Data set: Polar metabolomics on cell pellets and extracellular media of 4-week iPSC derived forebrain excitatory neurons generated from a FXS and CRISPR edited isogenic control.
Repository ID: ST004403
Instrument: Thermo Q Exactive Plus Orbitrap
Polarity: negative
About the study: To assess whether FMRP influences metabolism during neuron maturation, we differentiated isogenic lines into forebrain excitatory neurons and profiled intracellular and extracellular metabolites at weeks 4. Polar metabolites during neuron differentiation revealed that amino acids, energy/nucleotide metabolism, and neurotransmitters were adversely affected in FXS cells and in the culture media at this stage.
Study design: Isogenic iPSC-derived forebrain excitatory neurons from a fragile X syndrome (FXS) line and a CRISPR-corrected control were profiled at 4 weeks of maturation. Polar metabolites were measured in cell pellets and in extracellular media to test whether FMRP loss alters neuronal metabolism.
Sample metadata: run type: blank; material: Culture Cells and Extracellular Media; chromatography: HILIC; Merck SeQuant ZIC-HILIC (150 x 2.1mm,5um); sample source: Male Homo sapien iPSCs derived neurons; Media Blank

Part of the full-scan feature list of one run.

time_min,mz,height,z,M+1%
2.41,292.132,2.7e5,-,-
2.41,231.108,1.5e5,-,-
2.41,283.107,1.4e5,-,-
2.43,122.071,8.3e5,-,-
2.43,217.084,6.4e5,-,-
2.43,164.057,5.8e5,-,-
2.43,156.031,4.2e5,-,-
2.43,85.039,3.8e5,-,-
2.43,203.076,2.9e5,-,-
2.46,100.039,1.2e6,-,-
2.46,140.046,1.2e6,-,-
2.46,179.057,1.2e6,-,-
2.46,137.046,1.2e6,-,-
2.46,144.019,1.0e6,-,-
2.46,223.074,8.8e5,-,-
2.46,224.094,8.8e5,-,-
2.46,146.046,8.6e5,-,-
2.46,123.030,8.6e5,-,-
2.46,174.041,7.6e5,-,-
2.46,106.044,7.1e5,-,-
2.46,207.088,6.5e5,-,-
2.46,108.032,6.4e5,-,-
2.46,106.016,5.9e5,-,-
2.46,137.058,5.3e5,-,-
2.46,152.082,5.2e5,-,-
2.46,176.093,5.1e5,-,-
2.46,249.089,5.1e5,-,-
2.46,179.093,4.6e5,-,-
2.46,240.100,4.6e5,-,-
2.46,238.085,4.4e5,-,-
2.46,168.077,3.8e5,-,-
2.46,166.025,3.7e5,-,-
2.46,284.127,3.6e5,-,-
2.46,280.096,3.6e5,-,-
2.46,185.070,3.5e5,-,-
2.46,217.109,3.3e5,-,-
2.46,102.009,3.0e5,-,-
2.46,126.935,3.0e5,-,-
2.46,232.120,2.9e5,-,-
2.46,151.025,2.8e5,-,-
2.46,129.032,2.8e5,-,-
2.46,204.077,2.5e5,-,-
2.46,162.054,2.5e5,-,-
2.46,309.122,2.4e5,-,-
2.46,195.088,2.4e5,-,-
2.46,225.053,2.4e5,-,-
2.46,242.080,2.1e5,-,-
2.46,268.132,1.9e5,-,-
2.48,213.963,1.2e6,-,-
2.48,135.019,1.0e6,-,-
2.48,212.057,8.7e5,-,-
2.48,117.045,8.6e5,-,-
2.48,197.083,8.0e5,-,-
2.48,100.003,7.9e5,-,-
2.48,119.048,7.4e5,-,-
2.48,197.058,6.5e5,-,-
2.48,106.036,5.4e5,-,-
2.48,72.992,5.0e5,-,-
2.48,182.056,4.4e5,-,-
2.48,154.025,3.4e5,-,-
2.48,209.058,2.7e5,-,-
2.48,203.068,2.5e5,-,-
2.48,284.116,1.5e5,-,-
2.48,486.140,3.7e5,1,19
2.50,94.029,1.2e6,-,-
2.50,255.100,1.1e6,-,-
2.50,176.082,1.1e6,-,-
2.50,241.084,1.1e6,-,-
2.50,177.041,1.1e6,-,-
2.50,226.073,1.1e6,-,-
2.50,242.105,9.9e5,-,-
2.50,251.105,8.7e5,-,-
2.50,252.100,8.0e5,-,-
2.50,118.903,7.8e5,-,-
2.50,95.060,7.3e5,-,-
2.50,116.906,7.2e5,-,-
2.50,160.070,6.8e5,-,-
2.50,222.078,6.5e5,-,-
2.50,264.101,6.5e5,-,-
2.50,195.067,6.1e5,-,-
2.50,226.110,5.7e5,-,-
2.50,137.054,5.1e5,-,-
2.50,122.024,4.5e5,-,-
2.50,192.041,4.4e5,-,-
2.50,156.041,4.2e5,-,-
2.50,127.014,4.2e5,-,-
2.50,257.079,4.0e5,-,-
2.50,174.049,4.0e5,-,-
2.50,281.116,3.9e5,-,-
2.50,160.896,3.9e5,-,-
2.50,273.111,3.9e5,-,-
2.50,108.027,3.8e5,-,-
2.50,254.116,3.8e5,-,-
2.50,227.094,3.7e5,-,-
2.50,285.111,3.7e5,-,-
2.50,185.057,3.6e5,-,-
2.50,229.073,3.6e5,-,-
2.50,205.109,3.4e5,-,-
2.50,105.032,3.4e5,-,-
2.50,272.116,3.3e5,-,-
2.50,224.057,3.0e5,-,-
2.50,226.092,3.0e5,-,-
2.50,260.115,2.9e5,-,-
2.50,228.100,2.8e5,-,-
2.50,248.115,2.7e5,-,-
2.50,99.990,2.5e5,-,-
2.50,234.063,2.4e5,-,-
2.50,277.096,2.3e5,-,-
2.50,184.070,2.1e5,-,-
2.50,293.116,2.1e5,-,-
2.50,295.106,2.1e5,-,-
2.50,335.138,2.0e5,-,-
2.50,231.063,1.9e5,-,-
2.51,283.095,2.6e5,-,-
2.53,190.081,3.8e5,-,-
2.53,143.048,2.0e5,-,-
2.53,272.091,1.4e5,-,-
2.55,106.048,6.3e5,-,-
2.55,308.127,3.4e5,-,-
2.55,107.011,3.1e5,-,-
2.55,106.075,2.6e5,-,-
2.55,322.143,2.0e5,-,-
2.55,287.126,2.0e5,-,-
2.55,251.069,1.9e5,-,-
2.55,229.120,1.9e5,-,-
2.55,259.132,1.8e5,-,-
2.60,243.100,1.1e6,-,-
2.60,217.073,8.8e5,-,-
2.60,230.068,8.1e5,-,-
2.60,108.044,5.7e5,-,-
2.60,259.095,4.7e5,-,-
2.60,256.084,4.5e5,-,-
2.60,125.054,4.1e5,-,-
2.60,241.121,4.0e5,-,-
2.60,250.085,3.9e5,-,-
2.60,420.070,3.9e5,-,-
2.60,197.046,3.8e5,-,-
2.60,221.068,3.8e5,-,-
2.60,148.087,3.6e5,-,-
2.60,101.023,2.8e5,-,-
2.60,262.095,2.6e5,-,-
2.60,291.112,2.5e5,-,-
2.60,202.081,2.5e5,-,-
2.60,115.039,2.4e5,-,-
2.60,142.061,2.3e5,-,-
2.60,246.063,2.1e5,-,-
2.60,279.111,2.1e5,-,-
2.60,242.116,1.7e5,-,-
2.60,236.069,1.7e5,-,-
2.60,243.089,1.7e5,-,-
2.62,80.000,9.5e5,-,-
2.62,124.014,8.8e5,-,-
2.62,190.062,7.8e5,-,-
2.62,180.041,4.7e5,-,-
2.62,180.033,4.2e5,-,-
2.62,133.999,3.3e5,-,-
2.62,98.011,2.8e5,-,-
2.62,73.028,2.4e5,-,-
2.62,85.028,2.4e5,-,-
2.62,247.095,2.2e5,-,-
2.62,82.016,2.1e5,-,-
2.62,222.063,1.5e5,-,-
2.65,79.029,1.2e6,-,-
2.65,213.078,8.8e5,-,-
2.65,126.030,6.9e5,-,-
2.65,186.041,6.9e5,-,-
2.65,192.077,6.3e5,-,-
2.65,132.029,4.9e5,-,-
2.65,151.070,4.7e5,-,-
2.65,163.025,3.9e5,-,-
2.65,87.007,3.7e5,-,-
2.65,167.045,3.5e5,-,-
2.65,195.088,3.1e5,-,-
2.65,270.100,2.6e5,-,-
2.65,254.080,2.5e5,-,-
2.65,300.122,2.1e5,-,-
2.67,162.030,1.1e6,-,-
2.67,170.046,1.0e6,-,-
2.67,218.068,9.0e5,-,-
2.67,154.061,8.7e5,-,-
2.67,85.003,7.9e5,-,-
2.67,109.998,5.1e5,-,-
2.67,139.014,4.8e5,-,-
2.67,96.032,4.8e5,-,-
2.67,131.060,4.6e5,-,-
2.67,208.062,4.5e5,-,-
2.67,174.030,4.5e5,-,-
2.67,168.041,4.4e5,-,-
2.67,175.025,4.2e5,-,-
2.67,96.019,4.0e5,-,-
2.67,129.029,3.7e5,-,-
2.67,112.014,3.4e5,-,-
2.67,101.982,3.2e5,-,-
2.67,147.075,3.1e5,-,-
2.67,209.068,3.0e5,-,-
2.67,202.109,3.0e5,-,-
2.67,204.077,3.0e5,-,-
2.67,131.009,2.5e5,-,-
2.67,261.111,2.4e5,-,-
2.67,117.008,2.0e5,-,-
